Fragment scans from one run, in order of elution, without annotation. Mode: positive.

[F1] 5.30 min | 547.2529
109.1000,0.913|135.0784,0.394|173.1307,0.429|191.1065,0.446|193.0883,0.433|229.1214,0.602|229.1586,0.473|239.1427,0.725|267.1781,0.677|285.1836,0.571|295.1640,0.552|313.1755,0.919|327.2261,0.387|511.3393,1.000|512.3412,0.689|513.2891,0.644|513.3503,0.635|529.3173,0.550|529.3489,0.719|530.3571,0.425|531.3355,0.554|547.2610,0.425

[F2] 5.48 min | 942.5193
149.0974,0.038|161.0959,0.058|229.1231,0.033|267.1735,0.130|285.1834,0.085|295.1638,0.069|296.1737,0.039|301.2175,0.096|313.1772,0.188|319.2234,0.090|331.1894,0.048|336.2491,0.050|355.1884,0.076|373.1985,0.085|415.2110,0.052|475.2324,1.000|475.2938,0.036|475.3015,0.032|476.2312,0.106|547.2501,0.366|548.2527,0.064|624.2960,0.226

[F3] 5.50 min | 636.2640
151.0725,0.137|161.0937,0.262|201.1197,0.105|211.1074,0.123|211.1506,0.106|225.1223,0.117|225.1622,0.114|239.1407,0.107|249.1648,0.109|253.1202,0.132|253.1615,0.146|257.1901,0.114|267.1748,0.444|277.1543,0.216|285.1856,0.228|295.1687,0.613|313.1799,0.643|327.2036,0.106|355.1931,0.150|373.2021,0.305|415.2141,0.198|475.2330,1.000

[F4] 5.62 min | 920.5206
93.0697,0.454|105.0687,0.524|107.0844,0.508|119.0849,0.518|121.1041,0.771|124.0388,1.000|131.0844,0.794|133.0990,0.587|135.1173,0.460|137.0989,0.505|149.1320,0.491|163.1093,0.423|171.1189,0.433|189.1144,0.459|197.1298,0.405|227.1265,0.727|229.1432,0.405|241.1408,0.892|267.1594,0.699|269.1697,0.644|273.1795,0.493|920.5188,0.930

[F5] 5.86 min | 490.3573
109.1011,0.081|121.1003,0.084|207.1733,0.147|395.3030,0.094|397.3087,0.220|427.3167,0.107|437.3386,0.481|438.3395,0.089|453.3282,0.099|454.3298,0.118|455.3129,0.778|455.3507,1.000|456.3166,0.100|456.3542,0.136|471.3452,0.120|472.3163,0.191|472.3476,0.214|473.3246,0.816|473.3584,0.767|474.3277,0.163|474.3633,0.134|490.3548,0.436

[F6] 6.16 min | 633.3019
124.0397,0.119|149.0948,0.049|161.0957,0.208|173.0946,0.080|191.1055,0.046|225.1259,0.049|225.1629,0.050|239.1799,0.049|249.1610,0.051|253.1551,0.041|267.1725,0.183|277.1591,0.088|285.1857,0.132|295.1668,0.352|296.1709,0.057|313.1772,0.317|355.1909,0.125|373.1972,0.142|415.2075,0.077|475.2309,1.000|476.2335,0.152|556.2560,0.064

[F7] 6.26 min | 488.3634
97.0658,0.068|109.0991,0.066|135.1161,0.067|159.1150,0.064|189.1656,0.065|215.1790,0.058|231.1729,0.084|295.1823,0.063|417.3119,0.103|425.3312,0.070|435.3240,0.494|436.3263,0.126|437.3339,0.073|452.3285,0.119|453.3316,0.966|454.3297,0.105|455.3314,0.061|469.3303,0.186|470.3307,0.146|471.3416,1.000|472.3088,0.115|472.3479,0.133

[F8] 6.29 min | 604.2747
95.0112,0.361|173.0974,0.173|173.1282,0.191|197.1307,0.237|211.1115,0.218|213.1266,0.216|225.1230,0.180|229.1582,0.218|239.1437,0.333|257.1480,0.214|267.1731,0.661|277.1531,0.218|285.1810,0.417|295.1683,1.000|296.1692,0.198|313.1754,0.921|313.2082,0.221|314.1881,0.223|331.1908,0.188|373.1923,0.364|527.2241,0.977|587.3453,0.186

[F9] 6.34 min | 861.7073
109.1003,0.027|149.1334,0.023|287.2348,0.040|346.2705,0.126|516.4407,1.000|517.4397,0.184|861.7012,0.022

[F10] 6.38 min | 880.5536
81.0706,0.022|123.1162,0.026|149.1313,0.020|163.1090,0.036|163.1473,0.020|189.1632,0.025|259.2401,0.080|269.2249,0.136|287.2352,0.536|288.2405,0.044|346.2723,1.000|347.2753,0.110|433.2203,0.025

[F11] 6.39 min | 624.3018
88.0732,0.158|121.1009,0.169|159.0824,0.226|161.0971,0.215|163.0732,0.254|225.1284,0.193|227.1363,0.165|239.1441,0.196|251.1409,0.165|265.1555,0.165|267.1722,0.140|285.1854,0.179|295.1642,0.243|299.1591,0.228|311.1608,0.176|313.1747,0.179|327.1564,0.183|345.1671,0.146|475.2316,0.211|507.2215,0.942|547.2492,1.000|548.2522,0.281

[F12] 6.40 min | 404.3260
109.1025,0.189|141.1332,0.162|175.1469,0.192|187.1473,0.267|199.1379,0.244|221.1499,0.170|231.2142,0.170|243.1707,0.134|287.2163,0.168|287.2358,0.221|327.2468,0.173|327.2563,0.131|341.2622,0.181|346.2666,0.174|351.2717,0.149|369.2732,1.000|370.2842,0.201|385.3144,0.181|386.2746,0.219|387.2438,0.338|387.2903,0.993|404.3260,0.923

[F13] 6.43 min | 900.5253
123.1175,0.026|133.0982,0.021|135.1159,0.041|145.0990,0.022|149.1310,0.025|163.1124,0.037|177.1604,0.021|203.1770,0.020|259.2406,0.098|269.2244,0.129|287.2354,0.612|288.2414,0.062|346.2715,1.000|347.2759,0.080|433.2222,0.051

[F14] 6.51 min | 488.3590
109.1012,0.062|121.1011,0.063|161.1302,0.052|189.1624,0.083|247.1674,0.054|297.2407,0.108|305.2440,0.085|425.2996,0.072|428.2845,0.072|429.2934,0.072|435.3214,0.236|436.2948,0.063|436.3184,0.054|451.3197,0.064|452.3265,0.099|453.3271,0.773|454.3283,0.157|469.3300,0.139|470.2974,0.089|470.3313,0.188|471.3419,1.000|472.3402,0.114

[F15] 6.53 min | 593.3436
93.0678,0.077|107.0929,0.121|163.1375,0.092|167.0961,0.096|171.1149,0.086|173.1018,0.094|201.1699,0.115|217.1521,0.077|225.1234,0.082|225.1593,0.086|260.2457,0.079|267.1626,0.172|295.1792,0.090|296.1763,0.102|337.1718,0.161|355.1841,0.150|416.2197,0.107|437.2331,0.175|497.2497,1.000|498.2534,0.808|557.3351,0.125|559.3580,0.095

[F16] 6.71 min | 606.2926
107.0826,0.144|151.0741,0.136|163.0754,0.165|175.0744,0.191|185.0942,0.147|197.1315,0.141|199.1090,0.203|203.1084,0.213|225.1256,0.196|235.1452,0.269|245.1185,0.305|251.1015,0.220|253.1542,0.229|263.1410,0.254|281.1513,0.792|291.1378,0.146|299.1625,0.332|309.1470,0.816|327.1564,1.000|369.1631,0.520|489.2045,0.995|529.2331,0.298

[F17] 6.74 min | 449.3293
147.1158,0.093|181.1208,0.092|191.1785,0.081|195.1374,0.114|207.1354,0.129|221.1511,0.146|223.1685,0.167|235.1671,0.117|237.1853,0.144|249.1854,0.125|395.2908,0.353|396.2925,0.219|397.3106,0.093|413.3028,0.628|414.3022,0.248|415.3135,0.179|431.3093,1.000|432.2817,0.177|432.3151,0.457|433.2853,0.124|433.2939,0.184|433.3219,0.242

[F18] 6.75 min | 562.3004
83.0513,0.477|95.0845,0.373|121.0647,0.436|123.0435,0.469|123.0797,0.626|133.1004,0.381|135.0797,0.380|145.0996,0.364|149.0611,0.506|161.0952,0.517|173.0961,0.501|175.0739,0.404|185.0956,0.495|187.0774,0.366|195.1135,0.371|207.1126,0.359|281.1521,0.424|293.1517,0.404|311.1590,0.731|327.1573,0.458|345.1649,1.000|527.3348,0.544

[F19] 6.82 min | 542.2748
85.0641,0.109|105.0321,1.000|107.0852,0.067|209.1286,0.080|213.1208,0.045|227.1457,0.052|247.1435,0.060|255.1318,0.100|265.1553,0.049|283.1663,0.268|291.1267,0.060|293.1515,0.104|311.1603,0.275|312.1617,0.049|329.1701,0.125|343.1870,0.100|371.1806,0.093|493.2178,0.781|493.2881,0.048|494.2248,0.107|507.3095,0.070|525.3329,0.056

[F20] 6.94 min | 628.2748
105.0315,0.123|135.0827,0.089|151.0731,0.131|175.1108,0.085|197.0927,0.102|203.1082,0.146|225.1253,0.094|235.1441,0.093|239.1023,0.091|245.1168,0.207|253.1545,0.262|263.1387,0.116|281.1498,0.450|291.1352,0.193|299.1615,0.208|309.1445,0.566|327.1548,0.545|369.1646,0.246|429.1878,0.094|489.2049,1.000|490.2132,0.135|551.2211,0.160

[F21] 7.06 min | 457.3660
95.0838,0.029|119.0851,0.033|123.1128,0.027|159.1156,0.027|161.1305,0.023|173.1291,0.024|177.1626,0.035|189.1615,0.073|201.1602,0.050|203.1373,0.028|207.1707,0.055|219.1730,0.051|397.3037,0.023|405.3138,0.044|421.3033,0.061|421.3349,0.060|423.3199,0.142|439.3153,0.146|439.3499,0.137|440.3193,0.074|441.3309,0.258|457.3605,1.000

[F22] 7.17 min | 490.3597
109.0995,0.046|187.1440,0.046|207.1729,0.059|249.1810,0.047|395.2845,0.073|413.2993,0.170|419.3260,0.062|427.3146,0.091|436.3208,0.043|437.3360,0.243|453.3334,0.056|454.3327,0.157|455.3449,0.732|455.3963,0.051|456.3459,0.135|471.3405,0.090|472.3066,0.100|472.3435,0.202|473.3564,1.000|474.3254,0.130|474.3469,0.140|474.3532,0.121

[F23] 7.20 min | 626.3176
83.0489,0.154|149.0942,0.191|163.0735,0.181|177.0901,0.168|179.1045,0.167|187.1088,0.171|207.0994,0.199|215.1360,0.170|247.1305,0.226|255.1340,0.266|265.1547,0.261|269.1483,0.291|283.1671,0.495|293.1489,0.273|311.1612,0.756|329.1684,0.607|371.1816,0.354|389.1902,0.380|431.2025,0.250|449.2084,0.262|591.2740,1.000|592.2714,0.171

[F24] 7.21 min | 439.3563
95.0850,0.146|107.0834,0.179|109.0996,1.000|121.1026,0.159|123.1157,0.161|159.1184,0.138|161.1307,0.172|163.1439,0.150|173.1311,0.143|175.1425,0.197|179.1437,0.226|189.1610,0.279|191.1768,0.236|193.1553,0.265|203.1787,0.150|207.1712,0.138|215.1772,0.156|217.1916,0.249|404.2650,0.143|421.3079,0.643|421.3408,0.808|422.3392,0.179

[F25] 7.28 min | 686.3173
105.0324,0.771|109.0996,0.088|135.0770,0.088|149.0947,0.091|161.0939,0.180|177.0876,0.168|201.1230,0.109|213.1250,0.081|229.1575,0.096|242.2805,0.094|249.1606,0.118|253.1560,0.081|267.1708,0.331|277.1556,0.122|285.1803,0.209|295.1631,0.513|313.1759,0.362|355.1856,0.134|373.1958,0.100|415.2106,0.119|537.2406,1.000|538.2397,0.163

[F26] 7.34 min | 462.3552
135.1138,0.065|163.1426,0.056|175.1469,0.101|191.1735,0.160|201.1577,0.055|219.1730,0.073|381.3081,0.129|383.3177,0.055|401.3026,0.153|402.3039,0.117|409.3037,0.353|409.3379,0.343|410.3395,0.121|426.3023,0.055|426.3405,0.060|427.3158,1.000|428.3206,0.232|443.3185,0.169|444.3166,0.179|444.3516,0.115|445.3239,0.997|446.3348,0.169

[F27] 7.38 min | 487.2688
83.0481,1.000|99.0789,0.060|191.1041,0.071|225.1239,0.094|225.1590,0.105|249.1644,0.051|267.1700,0.369|271.1649,0.050|277.1552,0.049|285.1815,0.099|295.1651,0.174|299.1969,0.076|313.1772,0.171|327.1911,0.203|345.1992,0.132|355.1869,0.048|387.2103,0.082|453.3278,0.096|469.3232,0.091|470.3311,0.064|471.3381,0.127|487.2621,0.203

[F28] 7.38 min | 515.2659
83.0487,0.623|149.0942,0.093|161.0936,0.227|173.0938,0.091|187.1092,0.102|211.1089,0.088|225.1226,0.118|229.1544,0.120|239.1377,0.125|239.1748,0.075|249.1600,0.119|253.1547,0.101|267.1703,0.416|277.1532,0.181|285.1802,0.188|295.1651,0.655|313.1754,0.487|314.1776,0.073|355.1859,0.233|373.1950,0.212|415.2036,0.128|515.2583,1.000

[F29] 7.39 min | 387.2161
85.0646,0.458|131.0839,0.230|149.0942,0.680|159.0779,0.300|163.1094,0.261|175.1079,0.273|177.0885,0.291|191.1036,0.985|199.1085,0.201|209.1164,0.238|211.1087,0.196|219.0985,0.353|231.1356,0.307|239.1408,0.364|249.1602,0.229|253.1563,0.227|267.1688,0.797|271.1663,0.302|277.1539,0.326|295.1648,1.000|327.1895,0.892|387.2104,0.718

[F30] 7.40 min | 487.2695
83.0486,1.000|191.1037,0.070|207.1019,0.082|225.1244,0.167|225.1605,0.063|239.1399,0.078|239.1758,0.066|243.1344,0.072|267.1697,0.500|268.1756,0.059|271.1626,0.062|277.1555,0.064|285.1796,0.167|295.1660,0.341|299.1965,0.102|309.1791,0.059|313.1754,0.263|327.1902,0.291|345.2015,0.162|355.1822,0.066|387.2102,0.222|487.2625,0.290

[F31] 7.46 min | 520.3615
85.0585,0.076|123.0782,0.074|123.1155,0.063|162.1019,0.078|205.1933,0.081|313.1803,0.065|399.3314,0.089|421.2971,0.091|439.3143,0.249|443.3143,0.082|457.3250,0.871|458.3322,0.116|467.3113,0.386|469.3233,0.068|484.3409,0.086|485.3161,1.000|485.3904,0.076|486.3265,0.166|502.3093,0.073|503.3285,0.636|504.3516,0.113|520.3551,0.641

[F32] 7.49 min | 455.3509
83.0473,0.123|95.0824,0.115|109.1012,0.121|127.0394,0.176|183.0944,0.100|191.1784,0.126|200.1253,0.178|207.1745,0.202|231.1724,0.122|233.1499,0.620|234.1527,0.117|247.1632,0.127|266.1338,0.193|340.2034,0.221|382.2153,1.000|419.3148,0.353|421.3302,0.173|437.3318,0.808|438.3035,0.145|438.3329,0.213|439.3099,0.152|439.3435,0.114

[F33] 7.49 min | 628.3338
121.0977,0.224|135.0803,0.269|149.0954,0.360|151.0755,0.250|161.0929,0.369|165.0865,0.226|199.1071,0.275|223.1381,0.340|251.1465,0.220|283.1614,0.539|283.1660,0.618|293.1511,0.308|295.1629,0.555|296.1649,0.312|301.1735,0.333|311.1583,1.000|329.1636,0.541|371.1797,0.509|389.1913,0.443|449.2058,0.333|551.2890,0.302|593.2823,0.803

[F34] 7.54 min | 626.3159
83.0475,0.160|149.0914,0.087|151.0741,0.077|153.0893,0.093|161.0933,0.108|177.0868,0.123|205.1161,0.092|241.1544,0.080|265.1527,0.125|269.1505,0.127|283.1646,0.193|295.1646,0.238|311.1585,0.506|329.1717,0.326|371.1794,0.258|389.1893,0.177|431.2008,0.100|449.2123,0.136|531.2469,0.086|549.2633,0.132|591.2703,1.000|592.2779,0.127

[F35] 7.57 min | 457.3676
95.0850,0.093|109.0998,0.109|121.0986,0.083|141.0895,0.129|149.1322,0.081|159.1139,0.082|173.1283,0.090|189.1614,0.128|191.1771,0.178|203.1775,0.098|207.1704,0.089|215.1757,0.085|217.1908,0.097|421.3035,0.112|421.3403,0.295|422.3399,0.078|423.2860,0.097|423.3125,0.124|423.3532,0.109|439.3490,1.000|440.3525,0.270|441.3264,0.448

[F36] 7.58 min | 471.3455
109.0991,0.065|123.1159,0.064|135.1139,0.088|159.1140,0.058|189.1599,0.112|201.1633,0.064|247.1651,0.124|265.1747,0.283|411.3180,0.082|417.3062,0.100|419.3193,0.105|425.3170,0.074|435.2769,0.066|435.3174,0.436|436.3155,0.099|436.3227,0.102|437.3056,0.361|437.3281,0.341|452.3135,0.095|453.3286,1.000|454.3320,0.292|455.3044,0.562

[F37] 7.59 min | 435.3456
95.0841,0.429|109.0985,0.308|111.0793,0.435|119.0850,0.319|133.0973,0.366|149.1292,0.234|159.1161,0.256|161.1299,0.791|163.1456,0.362|175.1445,0.548|203.1782,0.266|217.1953,0.321|383.3262,0.288|399.2790,0.299|401.3314,0.292|417.2910,0.370|417.3287,0.548|418.2983,0.240|418.3109,0.323|418.3295,0.291|419.3100,0.233|435.3392,1.000

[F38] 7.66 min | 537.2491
105.0319,1.000|161.0944,0.122|187.1091,0.063|197.1297,0.074|211.1069,0.071|213.1291,0.063|225.1231,0.108|225.1616,0.063|229.1181,0.094|229.1556,0.096|239.1385,0.102|239.1748,0.067|249.1606,0.097|253.1148,0.064|253.1546,0.064|267.1689,0.342|277.1561,0.116|285.1795,0.168|295.1626,0.410|313.1729,0.415|355.1853,0.117|373.1948,0.079

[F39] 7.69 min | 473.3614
107.0843,0.141|109.1006,0.147|119.0834,0.145|135.1172,0.095|147.1145,0.116|159.1134,0.126|161.1296,0.158|175.1449,0.149|177.1587,0.115|189.1588,0.127|201.1587,0.102|205.1543,0.099|305.2411,0.112|397.3029,0.303|437.3309,0.225|439.3158,0.139|439.3472,0.241|455.3458,0.684|456.3082,0.097|456.3428,0.154|457.3227,0.196|473.3547,1.000

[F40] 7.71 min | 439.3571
109.0984,0.523|121.0990,0.293|123.1135,0.220|147.1120,0.342|159.1150,0.223|173.1287,0.200|175.1495,0.267|187.1451,0.313|189.1604,0.367|201.1622,0.335|203.1410,0.264|203.1747,0.218|215.1820,0.316|217.1910,0.510|221.1490,0.218|231.1697,0.232|233.1843,0.225|403.3282,0.206|405.3019,0.189|421.2952,0.349|421.3378,1.000|422.3397,0.306

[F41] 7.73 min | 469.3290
109.0999,0.055|121.1015,0.038|133.0960,0.039|161.1299,0.044|163.1427,0.041|173.1287,0.039|175.1414,0.043|177.1234,0.044|181.1064,0.041|221.1495,0.039|231.1359,0.049|233.1486,0.040|249.1458,0.048|411.2822,0.082|415.2896,0.042|433.2991,0.065|433.3273,0.050|435.3246,0.052|451.3121,0.381|452.3155,0.091|453.3234,0.121|469.3227,1.000

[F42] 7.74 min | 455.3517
133.0980,0.104|135.1150,0.113|147.1147,0.128|159.1154,0.125|161.1313,0.208|173.1295,0.148|175.1453,0.184|187.1447,0.204|189.1608,0.111|199.1451,0.134|201.1586,0.125|205.1556,0.150|217.1551,0.190|219.1683,0.122|379.2924,0.133|397.3023,0.382|403.3299,0.145|413.2977,0.255|419.3244,0.105|421.3416,0.356|437.3327,1.000|438.3357,0.270

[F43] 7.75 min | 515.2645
83.0475,1.000|161.0934,0.218|187.1077,0.107|197.1275,0.086|201.1234,0.154|211.1078,0.119|225.1225,0.167|229.1199,0.146|229.1545,0.202|239.1400,0.142|239.1767,0.105|249.1618,0.140|253.1534,0.138|267.1693,0.564|277.1524,0.160|285.1775,0.277|295.1635,0.871|313.1749,0.575|331.1856,0.176|355.1841,0.162|373.1950,0.155|415.2023,0.103

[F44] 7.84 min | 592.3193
83.0497,0.501|161.0949,0.209|201.1257,0.109|225.1253,0.133|229.1201,0.107|229.1565,0.123|239.1408,0.146|249.1613,0.144|253.1561,0.116|267.1728,0.660|277.1561,0.177|285.1823,0.303|295.1683,0.868|313.1786,0.885|331.1879,0.123|355.1878,0.221|373.1987,0.231|415.2083,0.149|475.2318,0.881|476.2338,0.171|515.2629,1.000|516.2653,0.294

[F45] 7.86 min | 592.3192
83.0495,0.482|161.0953,0.218|187.1103,0.111|201.1261,0.112|225.1257,0.143|229.1561,0.118|239.1406,0.148|249.1615,0.145|253.1562,0.108|267.1729,0.631|277.1559,0.174|285.1822,0.310|295.1680,0.852|313.1785,0.869|331.1879,0.124|355.1881,0.221|373.1981,0.231|415.2087,0.153|475.2319,0.899|476.2333,0.178|515.2628,1.000|516.2652,0.291

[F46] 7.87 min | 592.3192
83.0495,0.385|161.0953,0.187|201.1258,0.103|225.1259,0.122|229.1201,0.100|229.1568,0.113|239.1407,0.138|249.1617,0.140|253.1566,0.110|267.1728,0.600|277.1564,0.176|285.1829,0.290|295.1681,0.842|313.1788,0.875|331.1878,0.120|355.1881,0.229|373.1985,0.229|415.2087,0.157|475.2321,0.873|476.2334,0.183|515.2629,1.000|516.2659,0.301

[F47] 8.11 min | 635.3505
89.0656,0.123|109.0667,0.210|113.0963,0.123|124.0408,0.573|125.0067,0.413|133.0890,1.000|149.0962,0.135|149.1345,0.119|151.0827,0.200|153.0907,0.167|155.1117,0.123|171.1246,0.175|203.1087,0.119|222.1394,0.123|261.1872,0.218|267.1783,0.413|285.1823,0.188|291.2262,0.302|296.1700,0.141|341.3065,0.141|355.2100,0.131|575.2084,0.278

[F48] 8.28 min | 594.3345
161.0962,0.129|201.1271,0.087|225.1272,0.124|229.1220,0.093|229.1585,0.117|239.1432,0.120|249.1636,0.112|253.1581,0.090|267.1746,0.539|277.1582,0.149|285.1848,0.306|295.1696,0.722|313.1809,0.921|314.1827,0.092|331.1895,0.157|355.1902,0.191|373.2014,0.219|415.2120,0.115|475.2351,1.000|476.2365,0.115|517.2827,0.958|518.2836,0.124

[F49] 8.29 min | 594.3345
161.0964,0.146|201.1269,0.096|225.1268,0.146|229.1223,0.108|229.1579,0.137|239.1430,0.140|249.1630,0.132|253.1581,0.106|267.1745,0.585|277.1582,0.164|285.1847,0.345|295.1695,0.736|313.1806,1.000|314.1823,0.096|331.1896,0.190|355.1903,0.211|373.2009,0.235|415.2111,0.126|475.2348,0.999|476.2364,0.121|517.2823,0.991|518.2838,0.134

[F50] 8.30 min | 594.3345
161.0966,0.217|201.1273,0.149|225.1273,0.182|229.1224,0.137|229.1582,0.170|239.1426,0.165|239.1792,0.120|249.1635,0.164|253.1577,0.117|257.1526,0.127|267.1742,0.667|277.1583,0.189|285.1845,0.391|295.1691,0.800|313.1801,0.948|331.1896,0.199|355.1904,0.199|373.2003,0.241|415.2109,0.130|475.2341,0.983|517.2813,1.000|518.2824,0.134

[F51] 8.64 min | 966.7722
233.1885,0.031|421.3495,0.031|439.3548,0.153|440.3599,0.027|457.3676,1.000|458.3703,0.210|459.3705,0.025|475.3800,0.077|476.3889,0.026|497.3643,0.042

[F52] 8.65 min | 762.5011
91.0561,0.333|99.0791,0.250|109.1013,0.456|119.0863,0.254|121.1009,0.293|125.0946,0.273|133.1017,0.285|137.0961,0.351|139.1108,0.285|151.1141,0.360|159.1170,0.294|161.1313,0.335|163.1136,0.411|173.1273,0.394|215.1285,0.310|227.1279,0.368|229.1400,0.392|241.1431,0.381|259.2055,0.403|275.2043,0.287|277.2159,0.475|762.4963,1.000

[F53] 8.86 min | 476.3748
201.1634,0.025|203.1794,0.020|251.1995,0.052|405.3537,0.021|423.3618,0.191|424.3631,0.039|441.3719,0.174|442.3719,0.038|459.3478,1.000|460.3513,0.211|476.3751,0.046

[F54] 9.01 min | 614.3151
105.0335,1.000|123.0808,0.172|133.0963,0.181|161.0932,0.168|177.0909,0.157|187.1094,0.329|225.1270,0.267|227.1420,0.167|229.1593,0.226|239.1805,0.171|253.1566,0.208|257.1927,0.192|267.1722,0.587|277.1573,0.224|285.1825,0.432|295.1661,0.529|313.1790,0.795|373.1982,0.155|475.2374,0.385|495.2375,0.765|537.2507,0.535|597.4513,0.167

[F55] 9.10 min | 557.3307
107.0490,0.180|149.0964,0.318|171.1155,0.105|175.0741,0.110|197.1314,0.073|199.1110,0.076|211.1096,0.129|225.1272,0.163|227.1059,0.239|239.1039,0.073|239.1772,0.163|249.1622,0.137|253.1219,0.110|267.1734,0.893|268.1761,0.339|277.1569,0.196|278.1604,0.085|295.1680,1.000|296.1711,0.472|313.1785,0.443|314.1837,0.185|457.2002,0.098

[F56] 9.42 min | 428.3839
109.1025,0.159|119.0861,0.145|121.1007,0.308|145.1017,0.180|149.1311,0.135|159.1149,0.257|175.1445,0.280|189.1609,0.208|191.1464,0.153|203.1419,0.246|219.1743,0.368|261.1853,0.147|271.2126,0.185|379.2966,0.149|391.2944,0.131|393.3172,0.430|397.3072,0.305|409.3098,0.609|410.2751,0.148|410.3204,0.424|411.3213,1.000|411.3725,0.138

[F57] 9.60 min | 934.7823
187.1489,0.028|405.3511,0.043|406.3530,0.022|423.3618,0.099|424.3663,0.037|441.3724,0.072|457.3673,0.035|458.3716,0.033|459.3836,1.000|460.3873,0.274|461.3914,0.026|476.4105,0.134|477.4066,0.032|479.3439,0.022

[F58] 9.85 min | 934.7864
167.1062,0.313|168.1080,0.023|215.1784,0.024|219.2105,0.036|405.3512,0.218|406.3570,0.046|423.3609,0.170|424.3676,0.029|441.3712,1.000|442.3741,0.138|457.3679,0.023|458.3974,0.089|459.3398,0.061|459.3810,0.103|476.4108,0.106|477.4064,0.021

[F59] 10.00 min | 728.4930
79.0546,0.633|81.0701,0.544|107.0853,0.641|109.1004,0.742|121.1018,0.789|123.0815,0.422|125.0955,0.478|131.0822,0.599|133.0998,0.736|135.0809,0.410|135.1164,0.775|147.1179,0.508|149.1336,0.742|155.1072,0.575|159.1156,0.715|173.1210,0.680|229.1400,0.942|261.2209,0.794|267.1672,0.431|277.2150,0.674|335.2610,0.914|728.4859,1.000

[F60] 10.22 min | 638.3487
107.0486,0.225|133.1021,0.074|149.0959,0.173|173.0941,0.052|223.1091,0.065|247.1466,0.096|265.1587,0.176|275.1372,0.079|293.1540,0.131|309.1685,0.096|311.1640,0.111|313.1261,0.060|319.1490,0.054|324.1664,0.068|325.1630,0.328|326.1751,0.096|327.1759,0.178|337.1569,0.259|354.1737,0.152|355.1696,1.000|356.1731,0.186|521.2717,0.292

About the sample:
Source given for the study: eudicotyledons
Instrument: Maxis II q-TOF
Study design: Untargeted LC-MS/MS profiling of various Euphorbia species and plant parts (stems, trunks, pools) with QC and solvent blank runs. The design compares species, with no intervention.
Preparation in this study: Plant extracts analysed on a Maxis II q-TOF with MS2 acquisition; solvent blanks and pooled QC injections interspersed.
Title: Various plant parts
